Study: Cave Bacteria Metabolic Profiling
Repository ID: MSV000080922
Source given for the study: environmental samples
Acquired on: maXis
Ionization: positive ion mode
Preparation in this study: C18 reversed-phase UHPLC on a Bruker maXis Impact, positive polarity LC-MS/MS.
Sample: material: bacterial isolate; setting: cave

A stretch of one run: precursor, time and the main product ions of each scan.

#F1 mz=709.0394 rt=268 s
83.0622 11
116.0766 12
126.0586 15
129.1024 17
141.1017 18
155.1189 28
183.1122 16
183.1488 45
184.1144 23
195.1124 14
197.1301 22
199.1025 14
200.1395 100
201.1440 16
211.1457 24
212.1504 11
217.1302 13
228.1343 14
229.1389 12
245.1216 11
246.1170 11
267.1396 10
326.2009 11
327.1729 11
392.2028 12
425.7070 14
433.1959 12
479.2350 10
515.2391 11
518.2123 11
537.3093 13
568.3016 11
632.9962 13
633.3348 20
691.8674 11
707.3968 10

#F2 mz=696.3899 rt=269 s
116.0687 7
120.0818 15
126.0551 7
141.1010 8
155.1167 13
167.1179 7
169.1320 7
183.1130 8
195.1138 7
197.1277 12
199.1080 10
200.1389 39
201.1425 7
209.0913 7
211.1442 9
217.1357 8
227.1029 8
228.1321 13
245.1126 100
246.1173 11
308.1947 12
331.1620 10
342.1814 20
343.1823 6
355.1610 8
359.2112 10
427.2696 13
428.2125 12
455.2632 14
456.2607 11
472.2979 12
555.3267 11
583.3231 31
584.3281 12
620.3355 11
638.3498 12

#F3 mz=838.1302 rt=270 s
120.0798 5
169.1325 5
173.1274 6
181.0994 4
195.1123 6
197.1260 8
217.1316 4
226.1166 11
230.1130 5
245.1125 100
246.1148 18
296.1962 9
340.1595 12
342.1775 18
343.1826 5
355.1591 5
358.2034 5
427.2652 7
453.2425 11
454.2459 4
455.2605 18
456.2669 6
472.2925 7
537.2985 6
555.3227 4
583.3186 33
584.3210 10
620.3365 6
625.3614 4
635.3499 4
638.3516 8
653.3569 11
654.3568 6
827.4254 14
828.4298 6
834.4609 4

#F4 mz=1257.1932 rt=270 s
148.0597 14
172.8123 9
209.0919 10
222.8647 10
229.1537 14
245.1123 100
246.1180 18
326.2143 12
341.1618 11
342.1755 11
355.1579 29
356.1510 9
373.1711 19
448.3078 9
453.2432 18
454.2422 10
455.2600 27
456.2611 12
472.2870 11
583.3199 61
584.3249 34
635.3412 27
636.3360 13
637.3394 10
638.3408 13
653.3571 40
654.3620 22
682.3885 16
810.4008 10
827.4211 90
827.7821 11
828.4276 45
829.4266 18
934.5298 10
1032.6022 18
1033.5972 13

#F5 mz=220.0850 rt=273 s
77.9784 8
93.0748 10
94.0882 9
106.0700 9
108.9036 9
110.0695 9
113.9858 9
116.9613 9
118.0651 11
119.0211 10
124.0059 9
124.0745 10
128.0497 46
129.0566 11
129.1019 9
132.0708 9
136.9325 9
137.0954 9
143.0376 8
144.0459 10
145.0990 9
146.0597 100
146.0848 11
147.0402 9
147.0625 18
147.0860 11
151.0272 8
158.0770 11
158.1095 8
159.0562 19
160.0537 10
161.0802 9
176.0820 10
185.0806 9
188.9898 9
209.0192 11

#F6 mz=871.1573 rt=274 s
169.1329 14
173.1278 10
183.1130 8
197.1280 14
199.1088 15
226.1192 17
227.1028 35
229.1160 21
230.1108 9
245.1239 10
247.1281 11
296.1956 17
340.1607 24
342.1828 17
344.1817 100
345.1832 17
391.2337 9
395.2615 8
425.2469 11
453.2477 22
454.2314 9
455.2607 18
472.2926 15
486.2646 9
540.2804 10
583.3256 52
584.3257 18
585.3273 10
635.3460 12
636.3416 10
637.3369 8
638.3524 18
653.3599 25
654.3663 11
682.3920 9
834.4700 8

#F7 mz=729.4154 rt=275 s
120.0805 16
141.1016 22
155.0873 11
155.1193 11
183.1140 17
183.1500 13
195.1137 18
197.1259 16
199.1085 40
200.1111 12
200.1385 100
201.1418 14
217.1331 18
227.1052 52
228.1325 23
229.1183 17
230.1129 12
245.1263 22
247.1284 14
308.1995 16
326.1745 12
342.1811 44
344.1802 80
345.1833 34
358.2097 18
427.2665 20
455.2643 29
456.2653 12
472.2938 15
537.2991 13
538.3077 13
555.3284 14
583.3204 56
584.3248 19
620.3418 18
638.3522 27

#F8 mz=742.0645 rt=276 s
86.0978 22
110.0707 22
129.1008 30
131.0844 15
149.0695 17
155.0844 14
155.1203 29
167.1187 19
173.1238 21
183.1136 35
183.1478 40
185.0942 19
195.1137 18
200.1388 100
201.1243 15
201.1454 21
206.1524 14
211.1451 33
215.1350 26
227.1028 23
228.1350 20
230.1105 17
244.1329 21
245.1207 31
261.1180 16
310.0924 18
312.1887 18
342.1847 16
344.1808 21
430.1884 44
454.2183 17
583.3290 17
638.3510 18
666.3472 16
738.3239 16
740.4142 16

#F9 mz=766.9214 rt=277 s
84.0498 20
87.0466 19
120.0793 26
126.0552 18
156.0815 19
169.1339 100
170.1346 18
195.1153 21
197.1316 19
199.1050 51
200.1081 20
211.1418 18
227.1033 58
229.1197 21
230.1163 22
247.1264 32
292.1301 22
310.1390 40
318.1527 18
342.1786 46
344.1792 94
345.1869 29
381.2124 27
382.2195 24
409.2070 89
410.2091 28
427.2768 18
472.2934 28
480.2845 30
508.2718 51
509.2765 23
533.7621 18
583.3242 83
584.3272 42
586.4223 18
682.3877 26

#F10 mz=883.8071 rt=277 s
115.0852 34
155.0771 17
169.0968 23
169.1311 30
173.1307 38
183.1519 23
197.1303 16
199.1088 37
200.1461 23
201.1253 31
203.0701 18
215.1339 22
226.1180 100
227.1055 43
228.1382 29
229.1568 16
230.1187 21
243.1174 22
244.1301 30
245.1128 19
247.1259 20
284.1325 17
308.1966 15
309.1528 16
316.1986 23
321.2271 17
340.1603 54
344.1798 32
425.2523 23
453.2453 51
538.2952 17
583.3203 26
653.3560 28
654.3965 16
671.8616 18
817.1044 26

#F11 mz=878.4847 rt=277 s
169.1309 25
173.1276 26
197.1330 23
199.1059 48
209.0922 24
212.0996 25
226.1188 71
227.1035 50
228.1075 32
230.1125 33
231.1347 22
244.1286 39
245.1163 46
255.1045 21
331.1602 23
340.1636 44
343.1894 23
344.1813 100
345.1851 35
355.1598 24
360.1919 27
425.2435 23
427.2738 21
445.2475 21
453.2495 47
455.2591 29
475.2470 29
486.2910 22
487.2742 22
528.7269 21
555.3315 39
583.3181 50
584.3292 24
635.3480 32
653.3577 36
851.4103 22

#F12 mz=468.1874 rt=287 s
86.0974 5
95.0130 25
102.0911 22
110.0721 9
114.0538 6
116.0722 13
123.1162 17
129.1034 7
146.0320 6
166.1200 5
183.0649 5
184.1300 5
212.0492 5
212.1288 17
226.1275 6
229.0717 12
231.1248 15
232.1266 5
233.1931 24
234.1911 7
235.1185 11
240.0415 5
241.0485 5
242.0571 5
247.1229 5
257.0659 43
258.0494 22
263.1778 5
269.0655 5
289.1008 6
325.1286 100
326.1289 20
331.2188 8
371.1340 8
400.1841 5
468.1870 39

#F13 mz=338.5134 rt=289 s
84.0826 31
104.1422 13
110.0717 100
112.1142 13
122.0750 16
129.1032 26
130.0877 20
132.0776 14
132.1050 13
147.1138 13
150.9832 13
153.1033 13
155.0947 22
161.0191 15
164.0455 20
167.1149 16
184.1219 15
184.9536 13
186.1233 13
190.0680 13
207.1153 13
208.1071 13
214.1398 13
217.1351 13
224.0994 14
232.0998 13
244.1649 13
258.0115 13
271.0977 13
273.8184 13
275.1687 20
288.0775 14
295.1931 14
298.1507 20
301.1098 13
313.2062 14

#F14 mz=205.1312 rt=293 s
45.0619 6
47.9765 5
77.0442 7
79.0564 7
79.1129 7
80.0581 8
84.0844 7
84.9604 7
97.9909 7
101.0615 5
103.0563 37
104.0610 5
105.0700 100
106.0728 11
107.0837 5
108.9865 7
117.0558 4
118.0636 6
119.0796 5
119.9597 4
130.0794 7
143.0019 4
143.0785 5
146.0223 5
152.0156 7
153.0245 4
157.0738 7
160.0499 5
165.0858 5
166.0987 4
171.1215 6
173.0119 4
178.0764 8
181.0383 6
199.1068 4

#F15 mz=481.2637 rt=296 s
56.9483 8
86.0952 8
110.0704 15
115.0834 11
116.0714 9
120.0808 16
129.0992 15
137.1070 8
139.0058 9
146.0603 10
159.0906 9
161.0968 16
180.1328 10
188.0730 23
212.1266 14
225.0763 8
226.0525 9
230.8869 8
248.1455 12
288.1066 14
292.2013 9
302.0727 9
341.2454 8
344.1672 9
345.6993 9
348.1547 12
352.6862 11
369.0279 10
390.1634 10
408.2003 14
431.1707 8
439.9906 9
441.2925 13
443.2657 9
479.2494 10
481.2624 100

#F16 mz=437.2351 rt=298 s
110.0735 16
115.0855 11
125.9903 12
136.0128 9
140.1471 10
157.1111 12
159.1126 9
166.2114 10
176.0964 11
187.0924 10
193.0970 12
195.0798 9
203.0238 10
208.0372 9
220.0881 9
221.1539 10
226.1182 19
231.1163 9
237.0314 9
237.2334 9
240.0862 10
257.1881 18
260.1395 9
268.1149 9
278.1142 10
286.1320 13
302.9438 9
303.0891 15
315.1489 10
320.1340 10
331.2216 10
332.0725 13
351.1608 10
352.2307 10
364.9114 12
437.2336 100

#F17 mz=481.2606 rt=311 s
86.0996 6
88.1162 6
102.0913 11
105.0343 8
116.0670 6
129.1024 10
130.0885 7
139.0902 7
144.0640 7
172.0969 9
173.1375 6
176.1479 7
186.1123 7
193.1220 6
199.9829 7
213.0647 6
236.1731 6
250.1756 6
250.9434 9
256.1882 6
276.8660 6
278.1873 7
289.0228 7
295.2162 8
303.1459 6
314.0777 6
320.6714 6
331.2401 6
345.8434 6
352.0370 7
361.0072 6
390.9889 6
409.0372 6
422.2073 6
433.2867 6
481.2621 100

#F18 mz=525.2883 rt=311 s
84.0810 5
86.0996 6
98.0627 5
114.1088 5
120.0795 8
120.1035 4
129.1016 11
166.0962 4
171.1163 4
173.1270 5
179.1151 5
213.0879 5
235.1144 10
244.1279 7
253.0291 4
253.1524 5
261.7928 4
265.7540 5
275.9076 5
277.0804 6
280.1335 5
286.1945 5
300.0963 4
332.2177 6
353.1580 8
356.1656 5
365.0065 7
370.1859 4
370.9550 5
391.2012 7
395.0558 5
421.1868 4
430.7003 5
437.1848 5
466.7412 4
525.2858 100

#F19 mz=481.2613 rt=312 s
84.0499 8
86.0615 8
100.0788 10
102.0541 6
105.0310 7
109.0759 7
110.0713 12
124.0900 7
127.0817 6
129.1013 15
133.1099 6
141.8491 7
155.0951 7
179.0833 7
196.1550 7
219.0604 7
222.1160 7
225.8346 9
226.1185 13
233.1110 8
250.1507 8
254.0960 9
258.1105 10
262.1501 6
284.1671 8
302.6917 7
310.0923 10
313.1971 7
333.0626 7
356.0917 7
357.1541 6
394.7045 7
398.9851 7
404.2517 7
443.0442 7
481.2626 100

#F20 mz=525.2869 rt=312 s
93.0460 9
115.0942 8
120.0867 17
129.0651 8
129.1026 27
155.1219 8
159.0927 16
167.0510 8
172.0982 11
202.1179 13
209.1169 8
224.1728 10
226.1527 11
229.1565 9
254.0928 11
262.1133 9
269.0222 9
269.0814 8
279.1376 8
301.0684 9
307.1311 8
308.8649 8
309.0780 8
313.0712 8
313.1521 9
319.0967 20
320.6895 10
331.1691 9
338.1085 9
340.6730 9
341.1134 9
355.0684 9
393.2604 10
417.4099 10
497.2426 9
525.2884 100

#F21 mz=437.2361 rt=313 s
84.9617 10
89.0631 8
110.0705 11
119.0949 8
122.0854 8
130.0681 8
135.0919 8
136.0825 8
143.1256 8
145.0583 8
149.0671 10
155.0922 8
163.1023 8
165.0629 10
180.0849 8
191.1079 16
205.1262 9
218.9868 8
235.1198 10
243.9644 8
244.0700 8
246.0709 10
246.1021 8
300.8822 8
302.0487 8
307.0196 8
317.1089 8
327.1433 10
355.2033 8
361.2756 9
374.1013 9
380.2204 9
380.2781 11
415.1873 8
418.2798 12
437.2373 100

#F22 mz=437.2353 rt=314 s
84.0808 8
110.0730 10
111.1178 7
112.0754 8
116.0690 8
120.0862 7
129.1043 9
131.9589 7
137.0803 7
146.0632 9
147.1077 11
156.0790 9
157.1039 8
159.0123 14
191.1071 11
222.9730 7
225.0340 8
227.1019 8
249.1048 8
250.1192 9
251.1640 9
267.0714 10
267.0986 7
271.1298 10
272.9278 7
278.9339 7
313.2055 10
327.2224 9
336.1606 8
341.2157 7
345.1269 7
361.2001 7
380.2239 13
408.1878 7
416.2775 7
437.2376 100

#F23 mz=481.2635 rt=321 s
99.9933 8
110.0696 13
120.0836 7
129.1018 17
130.0468 8
146.0600 16
146.0943 9
159.1155 8
161.0955 43
162.1172 10
172.0949 12
173.1296 13
175.0810 8
176.9640 8
183.1134 8
188.0722 81
203.1073 10
205.0958 9
228.1374 8
246.0800 8
253.1468 7
276.1784 7
280.2100 7
283.1123 7
303.3627 8
321.6974 7
323.2144 10
330.1448 7
330.1809 8
332.8810 7
345.1315 7
408.1836 13
441.8647 8
445.2096 8
454.2263 7
481.2607 100

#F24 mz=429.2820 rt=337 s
97.9997 9
103.0576 11
104.0549 9
107.0862 8
110.0693 9
114.0345 8
120.0788 11
129.1029 13
130.0862 11
131.0515 9
131.0857 8
132.1027 9
133.0646 32
134.0679 12
149.1325 8
152.1455 8
171.1111 8
192.0682 8
194.8024 8
201.1258 12
221.0417 9
235.1196 9
245.0428 9
253.1050 9
265.1671 16
336.9882 8
337.1159 9
343.0175 8
376.3420 9
380.2095 8
383.1984 8
387.2392 19
399.7077 10
418.1693 9
424.7393 8
429.2818 100

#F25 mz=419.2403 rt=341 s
102.0873 12
102.9266 11
127.0929 11
129.1064 11
130.0477 11
133.0664 12
139.0364 11
156.0765 20
157.0167 11
165.0016 13
180.0902 11
194.9774 11
198.9555 13
202.1025 12
205.1404 12
211.0422 11
216.1223 12
225.1659 11
241.1225 14
245.0585 11
252.0826 12
279.0659 20
285.1128 13
297.1870 13
297.2555 11
298.8547 14
313.2012 17
324.2018 12
327.0139 12
337.1782 11
339.1631 11
365.0865 12
370.9667 11
373.3442 11
380.0727 12
419.2396 100

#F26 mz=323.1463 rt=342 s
72.9167 5
108.0899 7
110.0749 7
131.9246 5
136.0686 6
146.0368 6
151.0809 5
163.1179 6
171.0099 6
171.0385 6
171.1165 5
176.1163 5
184.9671 5
187.1090 5
191.0367 5
191.1576 6
201.0457 5
201.1034 5
203.0758 5
207.0524 5
223.0086 5
235.1106 5
239.0558 5
244.0452 5
251.1249 36
251.1640 5
252.1306 6
270.0063 5
272.9540 7
278.0210 8
280.1847 5
290.0217 7
294.1654 5
299.0884 8
308.0337 18
323.1460 100

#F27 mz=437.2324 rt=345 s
85.0331 13
94.0265 13
110.0475 11
110.0706 12
112.0522 11
114.9705 11
124.8728 11
126.9808 10
130.0623 13
131.1177 13
136.0361 12
149.0961 16
165.1139 13
170.1115 11
173.9021 11
176.1057 11
181.1293 12
184.0786 11
186.1123 12
195.0384 11
209.0989 11
234.8667 11
236.0730 14
248.1675 12
259.1045 12
266.1203 11
276.1567 24
287.1119 12
310.2392 11
319.1605 12
332.1670 12
368.9898 12
398.2269 11
413.2088 11
415.7259 11
437.2341 100

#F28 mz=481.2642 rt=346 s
84.0444 6
90.9734 5
105.0692 5
113.0919 6
120.0556 5
130.0658 6
130.8423 6
140.0742 5
140.1072 6
149.9883 6
171.1138 5
172.0971 7
181.9462 5
188.1436 6
194.0514 5
213.9972 6
222.1070 5
237.1295 6
240.0977 5
243.1267 5
251.0474 5
251.1230 6
267.1525 5
273.1247 5
298.1849 5
305.0964 5
310.2777 12
320.1627 5
358.0335 6
377.2025 5
382.3546 5
389.0262 5
399.2867 6
415.2114 6
441.2926 6
481.2622 100

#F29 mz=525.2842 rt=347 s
98.9768 8
110.0732 9
120.0802 9
129.1026 10
132.0433 7
136.0773 7
141.0641 8
147.0498 7
159.0975 8
167.0660 7
172.0947 10
173.0528 7
179.1550 7
186.1150 7
191.0759 7
207.0379 7
235.1166 9
251.9836 8
253.9628 8
293.0913 8
300.0103 8
300.1446 11
302.1626 9
320.1982 8
322.8822 7
338.2081 7
348.1614 10
350.1858 7
359.0534 8
384.4213 8
424.2561 7
425.7355 7
470.2220 7
497.7432 7
518.8095 7
525.2876 100

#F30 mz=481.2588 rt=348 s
62.8922 8
111.1219 7
118.1444 10
120.0621 7
129.1037 7
130.0454 8
130.0673 7
132.1027 7
153.0369 7
156.9568 9
159.0908 9
163.0743 8
192.0958 8
211.1425 8
223.0589 7
229.0751 13
241.0853 8
255.1552 10
258.0912 9
265.1386 7
279.1169 9
291.2168 8
293.1638 8
311.1589 8
323.9153 7
339.1043 8
341.9030 8
347.1163 8
354.1685 12
354.2671 8
371.2729 7
373.2749 9
382.2729 7
414.2438 8
422.2849 8
481.2609 100

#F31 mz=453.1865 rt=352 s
98.0941 17
110.9756 14
120.0820 13
130.0658 12
130.0872 17
132.0432 25
135.0409 13
148.0784 13
158.0605 24
158.0806 31
161.0993 27
172.0980 18
181.9166 13
191.2178 13
201.0045 16
203.0860 13
211.0442 13
215.0685 13
219.0807 15
235.0585 14
241.0791 12
245.0661 19
249.1073 54
277.1802 20
279.0797 13
283.0877 19
310.9361 14
310.9607 13
317.0685 15
331.9422 16
334.1430 19
335.2206 14
351.1423 21
387.2597 13
451.2215 19
453.1863 100

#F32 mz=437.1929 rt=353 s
93.0459 6
94.0650 6
110.0730 5
121.0486 6
129.1024 9
130.0850 16
136.0742 9
140.0694 6
140.0906 7
155.1143 5
167.0325 6
187.0082 6
187.1224 5
193.1247 5
211.1495 7
212.0914 17
213.0443 5
213.1059 11
229.1099 5
230.0750 5
247.1320 5
257.1658 5
265.1256 6
302.0726 5
303.1236 13
309.1860 5
310.9852 7
327.1186 6
332.2212 8
338.8297 5
339.1165 5
352.1375 7
354.1509 7
382.2378 6
395.1662 5
437.1917 100

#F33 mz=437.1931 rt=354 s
84.0425 3
105.0692 6
110.0704 4
110.9753 3
111.0800 3
117.0730 3
128.9831 4
130.0858 5
130.1111 3
133.0660 3
152.1063 3
170.0493 3
170.9708 3
181.1280 3
211.1396 4
212.0874 13
213.0856 3
217.0349 3
222.0892 3
224.9392 3
229.0991 3
232.0058 3
240.0833 5
245.0739 5
245.1020 3
249.1129 3
259.0865 4
269.8331 3
303.1194 15
341.1609 3
341.2014 3
355.2218 3
382.1719 3
402.1237 3
435.2274 4
437.1923 100

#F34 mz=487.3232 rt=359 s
90.9791 6
101.9507 6
116.0707 5
116.9891 6
117.0708 6
120.0861 7
128.1055 7
130.0635 6
133.0617 5
144.0234 6
152.0352 6
172.0954 8
176.0186 6
183.0444 5
184.0597 7
191.0338 5
209.0887 6
215.0714 6
235.0647 7
246.0925 7
259.0757 6
265.0027 5
274.0682 6
277.0346 6
283.1993 5
285.1294 11
294.1209 5
329.2136 6
339.1555 6
367.1287 5
375.1937 6
389.2613 7
425.2511 6
445.2772 7
446.2777 6
487.3228 100

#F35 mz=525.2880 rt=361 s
91.0572 7
101.0716 8
103.0536 6
129.1092 7
140.0507 9
153.0689 7
172.0983 9
173.1323 7
182.0642 8
198.0828 6
202.9624 6
233.1274 9
249.1132 6
249.1518 9
254.9553 7
256.1946 7
268.1250 6
290.9693 9
292.9596 7
295.1562 8
296.1016 7
296.1597 11
299.0574 12
310.1201 6
316.1771 7
326.1696 8
380.2121 7
387.7530 7
388.1955 6
392.1690 6
402.0992 6
418.6858 6
440.8877 7
463.0212 6
504.5740 7
525.2873 100

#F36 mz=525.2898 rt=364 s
110.0724 10
110.0946 10
121.0806 15
128.0876 9
129.1038 17
129.9933 9
130.0727 9
136.0988 9
151.0873 10
159.0934 13
169.1899 9
173.1291 19
183.0042 10
198.0789 9
202.1025 9
224.1302 10
227.0560 11
235.1174 13
249.1198 10
250.1098 14
264.1428 11
266.1290 18
284.1470 10
286.1240 9
293.1648 13
295.1310 10
311.0802 9
315.1880 9
317.1602 11
353.2146 10
357.2029 10
359.1830 9
360.2562 9
471.3436 9
513.3008 10
525.2873 100

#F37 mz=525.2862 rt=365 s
52.9716 7
86.0969 10
95.0586 8
107.0509 8
110.0705 9
110.9963 7
120.0788 8
129.1008 12
147.0499 7
147.1085 9
158.0809 7
174.0963 7
186.1450 8
187.0656 7
196.0615 7
198.1266 7
203.1212 8
262.3240 10
266.1242 13
280.1323 8
281.2161 8
298.1028 8
298.2023 7
301.2065 8
307.1695 8
308.1353 9
319.0649 8
323.2005 8
326.1153 8
331.6711 8
353.1433 7
358.8015 7
431.2827 7
461.1842 8
516.9870 8
525.2885 100

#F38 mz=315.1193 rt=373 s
77.0421 6
84.0862 6
97.0652 7
98.9821 7
100.9676 6
104.9856 6
105.0340 71
106.0348 25
108.0919 9
111.0758 6
115.9851 5
120.0773 6
134.0679 7
147.0280 6
149.0599 100
150.0623 31
152.1553 6
160.9666 7
166.0307 6
169.8886 6
172.9491 6
175.0731 6
175.1441 6
180.1354 6
193.1606 6
195.0855 8
200.0363 5
210.9229 7
211.1193 6
225.0494 6
244.1132 6
257.9698 6
279.1096 5
298.3186 6
313.1694 10
313.2257 6

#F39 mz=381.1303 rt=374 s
86.0627 5
94.0708 6
96.0807 4
105.9860 5
136.0871 4
141.0664 4
146.0607 4
149.0695 4
149.8884 4
157.0016 4
160.8961 4
163.1327 4
172.0981 4
174.9969 4
182.9611 4
184.0651 4
187.9636 4
195.1577 4
219.1729 6
220.1826 4
221.1334 4
228.1495 5
235.1166 4
254.1307 5
265.0351 4
280.1368 4
294.1277 5
301.0339 7
309.0079 5
315.0685 8
319.0492 5
323.1586 4
332.1199 5
375.9102 5
379.2478 4
381.1299 100

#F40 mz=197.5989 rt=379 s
84.0335 9
98.0600 29
100.0760 14
105.0708 18
115.0302 10
124.1124 19
129.0665 17
130.0590 16
131.0903 10
133.1021 16
138.0716 10
139.0592 15
141.1387 13
148.0622 33
148.0931 12
153.0665 20
154.0725 24
156.0799 40
157.0683 45
157.0882 9
163.9727 12
164.9851 17
165.0863 100
169.1305 11
177.0838 13
185.9986 10
189.0584 35
